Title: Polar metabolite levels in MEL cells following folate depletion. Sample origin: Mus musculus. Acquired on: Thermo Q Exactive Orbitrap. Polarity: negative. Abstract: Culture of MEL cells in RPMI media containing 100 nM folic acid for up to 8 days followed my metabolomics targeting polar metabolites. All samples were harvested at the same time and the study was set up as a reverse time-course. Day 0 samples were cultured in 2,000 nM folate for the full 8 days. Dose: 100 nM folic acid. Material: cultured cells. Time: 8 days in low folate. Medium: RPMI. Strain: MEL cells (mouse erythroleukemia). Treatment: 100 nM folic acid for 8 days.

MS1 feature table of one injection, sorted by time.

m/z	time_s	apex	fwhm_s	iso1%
83.061	97	5.5e4	7	-
847.553	97	4.7e4	6	-
736.498	98	3.9e5	13	44
758.506	98	2.9e5	11	42
337.312	98	1.9e5	11	-
894.593	98	1.9e5	13	45
713.015	98	1.2e5	6	-
488.759	98	1.2e5	14	61
719.493	98	1.2e5	10	-
852.584	98	8.6e4	16	65
480.761	98	8.4e4	10	-
337.207	98	7.5e4	29	-
395.391	98	7.2e4	17	-
734.482	98	6.4e4	13	-
297.048	98	6.2e4	19	-
435.235	98	6.2e4	6	-
710.480	98	5.9e4	10	-
98.396	98	5.7e4	11	-
98.510	98	5.0e4	7	-
98.508	98	3.7e4	7	-
83.059	98	3.5e4	7	-
722.519	100	5.0e5	17	46
760.522	100	4.7e5	17	41
367.360	100	4.5e5	13	28
866.563	100	3.0e5	13	51
720.502	100	2.9e5	11	53
273.128	100	2.7e5	11	-
840.548	100	2.6e5	11	61
870.594	100	2.5e5	14	48
311.296	100	1.9e5	10	-
854.600	100	1.7e5	13	50
421.228	100	1.5e5	11	-
363.328	100	1.1e5	9	-
645.454	100	9.7e4	17	-
826.566	100	9.0e4	11	-
534.490	100	8.9e4	13	-
555.276	100	8.5e4	11	-
166.041	100	8.2e4	7	-
698.519	100	6.8e4	10	-
875.571	100	5.2e4	10	-
351.329	100	5.1e4	6	-
351.222	100	5.0e4	14	-
84.950	100	5.0e4	7	-
508.476	100	4.5e4	7	-
326.189	101	5.2e5	19	9
842.564	101	5.2e5	11	47
313.079	101	4.9e5	14	-
767.534	101	3.7e5	11	32
536.506	101	3.3e5	16	42
790.530	101	3.3e5	14	50
732.488	101	3.1e5	13	-
339.328	101	3.1e5	11	26
750.552	101	3.0e5	17	37
806.562	101	2.6e5	20	54
816.546	101	2.4e5	13	47
309.281	101	2.2e5	13	33
892.578	101	2.1e5	14	57
812.552	101	2.0e5	16	-
329.250	101	2.0e5	11	-
724.534	101	1.9e5	19	40
804.583	101	1.8e5	20	57
828.582	101	1.6e5	14	49
832.576	101	1.6e5	14	39
742.545	101	1.5e5	20	33
393.375	101	1.4e5	11	-
716.529	101	1.3e5	23	44
327.182	101	1.2e5	26	-
830.597	101	1.2e5	17	64
699.500	101	9.5e4	17	52
353.344	101	9.0e4	13	-
307.196	101	8.9e4	14	-
688.498	101	8.9e4	21	-
314.079	101	8.4e4	16	-
91.178	101	8.4e4	16	-
856.615	101	7.9e4	24	-
663.465	101	6.3e4	9	-
88.063	101	6.3e4	13	-
397.228	101	6.2e4	27	-
689.482	101	5.7e4	10	-
91.177	101	5.7e4	17	-
88.062	101	4.8e4	9	-
84.949	101	4.8e4	10	-
90.954	101	4.4e4	6	-
341.307	102	5.2e5	13	23
806.598	102	4.3e5	27	46
343.323	102	4.1e5	10	26
327.234	102	3.1e5	11	33
778.568	102	2.3e5	16	57
305.249	102	1.6e5	11	-
673.487	102	1.5e5	19	-
714.514	102	1.3e5	17	43
279.163	102	1.1e5	17	-
307.265	102	1.0e5	11	-
780.546	102	1.0e5	10	-
834.591	102	9.6e4	11	-
571.168	102	8.0e4	9	-
305.217	102	7.6e4	11	-
804.547	102	7.3e4	11	-
341.181	102	7.3e4	13	-
814.530	102	6.9e4	9	-
